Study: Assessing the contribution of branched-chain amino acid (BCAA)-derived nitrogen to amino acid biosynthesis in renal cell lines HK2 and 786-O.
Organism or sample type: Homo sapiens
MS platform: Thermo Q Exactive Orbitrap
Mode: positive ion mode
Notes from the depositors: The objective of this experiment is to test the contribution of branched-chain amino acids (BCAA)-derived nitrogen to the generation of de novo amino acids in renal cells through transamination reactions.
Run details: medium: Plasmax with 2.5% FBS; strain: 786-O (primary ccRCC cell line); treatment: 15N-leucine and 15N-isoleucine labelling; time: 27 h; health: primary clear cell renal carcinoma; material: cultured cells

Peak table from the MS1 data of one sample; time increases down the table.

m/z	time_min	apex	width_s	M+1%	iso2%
576.191	11.19	7.7e5	19	-	-
344.226	11.19	1.5e5	25	-	-
367.119	11.19	1.2e5	9	-	-
164.136	11.19	1.0e5	26	-	-
156.041	11.21	7.8e5	16	-	-
159.646	11.21	3.3e5	19	-	-
263.048	11.21	1.9e5	16	-	-
237.169	11.21	1.1e5	18	-	-
343.122	11.21	1.1e5	15	-	-
88.075	11.23	6.5e5	6	-	-
98.983	11.23	6.0e5	8	-	-
184.064	11.25	9.4e5	15	-	-
184.079	11.25	7.9e5	23	-	-
184.046	11.25	5.5e5	8	-	-
184.140	11.25	3.1e5	19	-	-
395.160	11.25	2.9e5	18	-	-
446.166	11.25	2.2e5	24	-	-
577.194	11.25	1.8e5	18	-	-
380.335	11.25	1.4e5	190	-	-
256.058	11.25	1.1e5	14	-	-
339.620	11.25	1.0e5	14	-	-
184.061	11.27	3.7e5	15	-	-
357.007	11.27	2.9e5	11	-	-
365.274	11.27	2.5e5	16	-	-
232.039	11.27	2.5e5	28	-	-
427.152	11.27	2.0e5	20	-	-
165.113	11.27	1.4e5	33	-	-
271.103	11.27	1.3e5	6	-	-
212.032	11.27	1.2e5	18	-	-
136.096	11.29	4.3e5	18	-	-
124.999	11.29	3.4e5	23	-	-
318.285	11.29	3.0e5	19	-	-
251.174	11.29	2.6e5	39	-	-
228.036	11.29	2.3e5	23	-	-
359.006	11.29	1.9e5	10	-	-
222.028	11.29	1.8e5	20	-	-
80.049	11.29	1.2e5	19	-	-
103.086	11.29	1.2e5	24	-	-
268.028	11.29	1.1e5	9	-	-
334.000	11.29	1.1e5	10	-	-
445.163	11.31	1.3e6	24	-	-
98.984	11.31	8.6e5	8	-	-
188.175	11.31	8.4e5	139	-	-
185.070	11.31	5.6e5	28	-	-
417.141	11.31	5.4e5	14	-	-
355.010	11.31	5.3e5	11	-	-
284.032	11.31	4.4e5	21	-	-
233.196	11.31	3.5e5	11	-	-
336.139	11.31	2.7e5	10	-	-
212.064	11.31	2.0e5	4	-	-
293.097	11.31	1.4e5	8	-	-
430.070	11.31	1.3e5	31	-	-
367.138	11.31	1.2e5	11	-	-
358.121	11.31	1.2e5	9	-	-
173.080	11.31	1.0e5	16	-	-
169.133	11.33	9.5e5	19	10	-
231.097	11.33	5.9e5	10	-	-
294.201	11.33	2.0e5	11	-	-
447.159	11.33	1.4e5	20	-	-
273.227	11.33	1.3e5	11	-	-
219.133	11.33	1.1e5	15	-	-
249.191	11.33	1.1e5	6	-	-
145.979	11.33	1.0e5	9	-	-
162.112	11.36	8.7e5	5	-	-
334.280	11.36	8.4e5	13	15	-
340.027	11.36	1.9e5	19	-	-
133.080	11.36	1.6e5	9	-	-
184.042	11.36	1.5e5	19	-	-
167.644	11.36	1.4e5	14	-	-
364.341	11.36	1.0e5	33	-	-
184.098	11.38	6.8e5	13	-	-
332.184	11.38	3.2e5	396	-	-
137.609	11.38	2.7e5	10	-	-
184.086	11.38	2.6e5	8	-	-
236.080	11.38	1.8e5	39	-	-
255.063	11.38	1.7e5	10	-	-
139.050	11.38	1.6e5	23	-	-
284.171	11.38	1.1e5	9	-	-
140.106	11.38	1.1e5	15	-	-
319.269	11.40	9.1e5	13	19	-
88.075	11.40	7.6e5	19	-	-
129.612	11.40	6.2e5	11	-	-
184.143	11.40	2.4e5	11	-	-
512.414	11.40	1.4e5	57	-	-
338.265	11.40	1.2e5	48	-	-
197.164	11.40	1.1e5	8	-	-
160.138	11.42	7.6e5	11	-	-
130.114	11.42	1.3e5	9	-	-
138.091	11.42	1.0e5	19	-	-
258.216	11.44	3.6e5	14	-	-
152.106	11.44	1.2e5	13	-	-
246.078	11.44	1.2e5	35	-	-
218.185	11.46	1.1e5	19	-	-
201.159	11.46	1.1e5	105	-	-
260.052	11.46	1.1e5	6	-	-
184.098	11.48	4.2e5	9	-	-
152.123	11.48	3.0e5	19	-	-
298.095	11.48	2.8e5	29	-	-
318.249	11.48	2.1e5	11	-	-
241.030	11.48	1.6e5	11	-	-
538.161	11.48	1.3e5	150	-	-
100.095	11.48	1.2e5	13	-	-
128.143	11.48	1.1e5	51	-	-
234.112	11.48	1.1e5	14	-	-
207.133	11.50	4.3e5	18	-	-
190.992	11.50	1.6e5	10	-	-
236.149	11.50	1.2e5	10	-	-
235.075	11.50	1.2e5	14	-	-
489.113	11.52	1.2e6	11	19	-
98.984	11.52	7.9e5	14	-	-
303.238	11.52	4.6e5	16	-	-
189.123	11.52	3.5e5	19	-	-
402.135	11.52	1.5e5	14	-	-
212.081	11.52	1.3e5	24	-	-
244.078	11.54	1.2e6	15	11	-
89.071	11.54	9.1e5	19	-	-
178.058	11.54	2.0e5	16	-	-
212.974	11.54	1.1e5	10	-	-
311.237	11.54	1.0e5	10	-	-
275.102	11.56	6.6e5	40	16	-
193.094	11.56	6.0e5	24	-	-
129.102	11.56	3.6e5	16	-	-
431.071	11.56	3.3e5	10	-	-
146.081	11.56	2.5e5	24	-	-
347.155	11.56	2.5e5	11	-	-
405.198	11.56	2.4e5	64	-	-
250.092	11.56	2.3e5	16	-	-
234.064	11.56	1.8e5	48	-	-
160.180	11.56	1.6e5	47	-	-
308.063	11.56	1.4e5	6	-	-
413.264	11.56	1.2e5	59	-	-
144.992	11.56	1.2e5	21	-	-
112.050	11.59	2.2e5	23	-	-
349.066	11.59	1.3e5	18	-	-
301.070	11.59	1.1e5	11	-	-
204.170	11.59	1.1e5	10	-	-
101.107	11.61	4.0e5	24	-	-
189.115	11.61	3.7e5	24	-	-
144.065	11.61	1.9e5	13	-	-
140.021	11.61	1.2e5	42	-	-
157.133	11.61	1.1e5	13	-	-
300.035	11.61	1.0e5	8	-	-
170.128	11.63	2.8e5	19	-	-
168.065	11.63	1.4e5	11	-	-
625.113	11.65	9.0e5	10	39	-
630.068	11.65	7.6e5	11	35	-
138.054	11.65	6.0e5	11	-	-
313.177	11.65	3.7e5	14	-	-
652.050	11.65	3.3e5	13	39	-
405.008	11.65	3.0e5	11	-	-
274.687	11.65	2.8e5	11	-	-
674.032	11.65	2.5e5	11	31	-
212.062	11.65	1.7e5	10	-	-
199.083	11.65	1.5e5	18	-	-
237.194	11.65	1.4e5	11	-	-
207.158	11.65	1.3e5	62	-	-
235.188	11.65	1.1e5	9	-	-
101.071	11.67	1.3e6	24	-	-
154.122	11.67	5.9e5	11	11	-
422.034	11.67	5.1e5	10	-	-
212.042	11.67	4.7e5	9	-	-
139.119	11.67	3.2e5	13	-	-
447.283	11.67	1.4e5	11	-	-
203.121	11.67	1.2e5	13	-	-
364.120	11.69	1.4e5	16	-	-
233.196	11.71	6.0e5	16	-	-
262.212	11.75	2.3e5	13	-	-
274.909	11.75	1.9e5	20	-	-
184.048	11.75	1.5e5	8	-	-
212.064	11.75	1.2e5	6	-	-
292.101	11.75	1.1e5	10	-	-
324.058	11.77	2.9e5	11	-	-
615.152	11.77	2.4e5	10	-	-
274.175	11.77	1.8e5	17	-	-
274.091	11.77	1.5e5	10	-	-
86.096	11.80	3.2e5	22	-	-
158.117	11.80	1.4e5	24	-	-
92.070	11.80	1.1e5	41	-	-
115.123	11.80	1.1e5	25	-	-
141.113	11.82	1.0e6	255	-	-
143.117	11.82	5.5e5	20	-	-
234.917	11.82	3.5e5	23	-	-
106.086	11.82	3.0e5	400	-	-
168.945	11.82	2.2e5	20	-	-
308.885	11.82	1.4e5	17	-	-
203.955	11.82	1.3e5	20	-	-
128.953	11.86	1.3e6	49	-	-
202.921	11.86	3.5e5	22	-	-
136.949	11.86	1.1e5	23	-	-
374.856	11.86	1.0e5	18	-	-
268.892	11.88	2.3e5	23	-	-
348.989	11.88	1.5e5	30	-	-
310.206	11.88	1.2e5	18	-	-
244.201	11.90	1.6e5	24	-	-
98.984	11.92	7.4e5	5	-	-
117.102	11.92	2.5e5	18	-	-
141.138	11.92	2.2e5	28	-	-
203.222	11.92	1.5e5	42	-	-
239.655	11.92	1.4e5	10	-	-
137.983	11.92	1.2e5	23	-	-
232.140	11.94	3.6e5	14	-	-
335.072	11.94	2.9e5	10	-	-
335.156	11.94	1.7e5	52	-	-
202.068	11.94	1.1e5	13	-	-
141.050	11.97	1.2e5	28	-	-
306.938	11.97	1.0e5	6	-	-
303.238	11.99	6.4e5	13	-	-
246.217	11.99	2.2e5	16	-	-
200.974	11.99	2.2e5	9	-	-
240.966	11.99	1.8e5	6	-	-
88.075	12.01	8.3e5	46	-	-
98.984	12.01	7.7e5	10	-	-
152.123	12.01	6.2e5	5	-	-
309.202	12.01	5.6e5	29	-	-
146.165	12.01	4.7e5	67	-	-
310.234	12.01	3.4e5	58	-	-
279.685	12.01	3.1e5	12	42	-
178.992	12.01	3.0e5	8	-	-
145.133	12.01	2.4e5	4	-	-
316.187	12.01	1.6e5	28	-	-
350.986	12.01	1.4e5	25	-	-
298.950	12.03	1.1e5	5	-	-
261.120	12.05	1.2e6	34	18	-
139.122	12.05	1.3e5	25	-	-
302.146	12.05	1.2e5	18	-	-
277.094	12.05	1.2e5	15	-	-
298.178	12.07	5.2e5	11	-	-
164.929	12.07	2.5e5	8	-	-
245.056	12.07	2.0e5	8	-	-
172.132	12.07	1.3e5	135	-	-
174.112	12.07	1.0e5	33	-	-
142.026	12.07	1.0e5	15	-	-
263.123	12.09	9.7e5	5	-	-
86.060	12.09	6.2e5	60	-	-
132.114	12.09	3.8e5	15	-	-
264.120	12.09	3.8e5	5	-	-
176.102	12.09	2.0e5	8	-	-
342.201	12.09	1.7e5	8	-	-
223.074	12.11	1.2e6	13	8	4
130.049	12.11	8.7e5	48	-	-
149.057	12.11	5.8e5	33	-	-
147.076	12.11	4.9e5	47	-	-
171.076	12.11	1.3e5	27	-	-
309.086	12.13	7.6e5	57	-	-
217.201	12.13	2.8e5	21	-	-
180.086	12.13	1.8e5	81	-	-
212.126	12.13	1.6e5	9	-	-
173.091	12.13	1.0e5	54	-	-
293.097	12.16	2.4e5	21	-	-
115.094	12.16	1.7e5	101	-	-
131.047	12.16	1.2e5	22	-	-
212.065	12.16	1.2e5	11	-	-
157.097	12.18	3.3e5	15	-	-
149.593	12.18	1.8e5	14	-	-
204.086	12.20	2.5e5	28	-	-
138.054	12.20	1.1e5	29	-	-
160.042	12.20	1.1e5	11	-	-
164.091	12.20	1.0e5	122	-	-
231.217	12.22	2.5e5	30	-	-
458.859	12.22	1.7e5	54	-	-
177.159	12.22	1.2e5	13	-	-
183.974	12.24	1.9e5	62	-	-
188.091	12.24	1.2e5	100	-	-
338.075	12.26	4.0e5	15	-	-
191.065	12.26	1.9e5	11	-	-
373.910	12.26	1.8e5	29	-	-
139.097	12.26	1.1e5	16	-	-
288.252	12.28	1.3e6	111	-	-
98.984	12.28	8.4e5	21	-	-
438.841	12.28	5.5e5	23	-	-
460.822	12.28	4.2e5	25	-	-
144.047	12.28	2.0e5	25	-	-
257.148	12.28	1.6e5	160	-	-
212.062	12.28	1.5e5	28	-	-
244.117	12.28	1.5e5	42	-	-
128.107	12.28	1.3e5	52	-	-
310.085	12.28	1.1e5	25	-	-
289.259	12.30	6.2e5	18	16	-
140.010	12.30	3.7e5	192	-	-
147.983	12.30	3.4e5	48	-	-
122.071	12.30	3.2e5	25	-	-
447.066	12.30	2.4e5	11	-	-
416.859	12.30	2.1e5	25	-	-
336.893	12.30	1.9e5	28	-	-
190.049	12.30	1.7e5	134	-	-
430.860	12.30	1.5e5	35	-	-
185.164	12.30	1.4e5	18	-	-
145.979	12.30	1.3e5	56	-	-
180.101	12.30	1.3e5	105	-	-
580.781	12.30	1.2e5	37	-	-
103.955	12.32	5.1e5	45	-	-
145.133	12.32	3.3e5	25	-	-
240.924	12.32	3.3e5	50	-	-
260.010	12.32	3.2e5	40	-	-
482.804	12.32	1.8e5	28	-	-
316.960	12.32	1.7e5	28	-	-
177.957	12.32	1.2e5	39	-	-
436.877	12.32	1.0e5	33	-	-
142.948	12.34	9.2e5	62	-	-
218.983	12.34	6.7e5	59	-	-
358.875	12.34	2.9e5	34	-	-
121.966	12.34	1.3e5	59	-	-
236.994	12.34	1.2e5	28	-	-
190.957	12.34	1.2e5	52	-	-
260.127	12.34	1.2e5	56	-	-
137.058	12.37	2.1e5	18	-	-
105.953	12.37	2.1e5	57	-	-
260.232	12.37	1.5e5	14	-	-
188.957	12.37	1.2e5	62	-	-
558.799	12.37	1.0e5	25	-	-
287.279	12.39	8.4e5	48	-	-
172.096	12.39	3.0e5	181	-	-
429.031	12.41	4.3e5	29	15	-
262.143	12.41	1.7e5	96	-	-
264.158	12.41	1.3e5	117	-	-
391.283	12.43	4.7e5	404	-	-
316.283	12.43	3.6e5	106	-	-
611.023	12.43	1.5e5	9	-	-
199.179	12.43	1.4e5	23	-	-
275.933	12.43	1.2e5	37	-	-
161.146	12.45	9.5e5	19	-	-
236.196	12.45	4.6e5	17	-	-
176.961	12.45	2.7e5	50	-	-
406.004	12.45	2.2e5	11	-	-
338.900	12.45	1.9e5	37	-	-
250.987	12.45	1.7e5	76	-	-
405.008	12.47	1.1e6	10	-	-
422.034	12.47	7.8e5	13	-	-
589.042	12.47	4.3e5	10	35	-
423.031	12.47	2.0e5	9	-	-
288.283	12.47	1.6e5	45	-	-
567.060	12.47	1.5e5	11	-	-
639.122	12.47	1.2e5	13	-	-
206.101	12.47	1.2e5	18	-	-
143.106	12.47	1.0e5	126	-	-
127.116	12.49	3.7e5	14	-	-
232.190	12.49	3.6e5	113	-	-
134.044	12.49	2.3e5	13	-	-
177.050	12.49	2.1e5	8	-	-
212.128	12.49	1.3e5	17	-	-
98.984	12.51	7.4e5	5	-	-
260.196	12.51	3.9e5	11	-	-
111.106	12.51	3.9e5	8	-	-
228.122	12.51	1.4e5	54	-	-
150.026	12.51	1.0e5	44	-	-
678.757	12.54	1.0e5	34	-	-
144.143	12.56	8.8e5	8	-	-
128.119	12.56	8.5e5	16	12	-
221.198	12.56	3.7e5	14	-	-
258.662	12.56	3.6e5	13	42	-
203.006	12.56	1.9e5	33	-	-
130.620	12.56	1.6e5	23	-	-
242.157	12.56	1.4e5	116	-	-
187.143	12.56	1.1e5	58	-	-
162.112	12.58	7.2e5	9	-	-
200.172	12.58	6.2e5	178	-	-
98.096	12.58	2.7e5	16	-	-
132.065	12.58	1.2e5	93	-	-
210.133	12.58	1.1e5	92	-	-
173.080	12.58	1.0e5	47	-	-
380.856	12.62	3.1e5	57	-	-
260.221	12.62	2.6e5	103	-	-
220.169	12.62	1.9e5	18	-	-
127.130	12.62	1.8e5	19	-	-
127.085	12.62	1.7e5	20	-	-
173.128	12.62	1.5e5	137	-	-
600.799	12.62	1.1e5	31	-	-
213.159	12.62	1.1e5	98	-	-
127.118	12.64	6.3e5	19	-	-
127.109	12.64	4.7e5	6	-	-
212.065	12.64	1.1e5	7	-	-
76.075	12.64	1.0e5	18	-	-
153.650	12.66	1.0e6	23	-	-
134.117	12.66	7.2e5	18	-	-
277.198	12.66	2.1e5	122	-	-
478.833	12.66	1.4e5	57	-	-
146.081	12.66	1.4e5	33	-	-
155.106	12.66	1.2e5	78	-	-
88.075	12.68	8.1e5	78	-	-
707.792	12.68	3.4e5	25	-	-
360.882	12.68	2.7e5	61	-	-
183.185	12.68	2.2e5	16	-	-
153.647	12.68	1.3e5	18	-	-
156.101	12.68	1.2e5	73	-	-
452.842	12.70	1.6e5	42	-	-
172.180	12.70	1.3e5	23	-	-
427.093	12.70	1.2e5	9	-	-
618.196	12.72	9.7e5	26	-	-
143.154	12.72	4.6e5	21	-	-
291.154	12.72	2.0e5	19	-	-
217.117	12.72	1.6e5	11	-	-
611.182	12.72	1.3e5	19	-	-
707.220	12.74	1.2e6	29	-	-
706.934	12.74	1.2e6	29	15	-
617.695	12.74	4.6e5	15	-	-
109.596	12.74	3.7e5	24	-	-
123.124	12.74	3.2e5	24	-	-
550.062	12.74	2.2e5	16	-	-
132.101	12.74	1.5e5	30	-	-
612.181	12.74	1.1e5	10	-	-
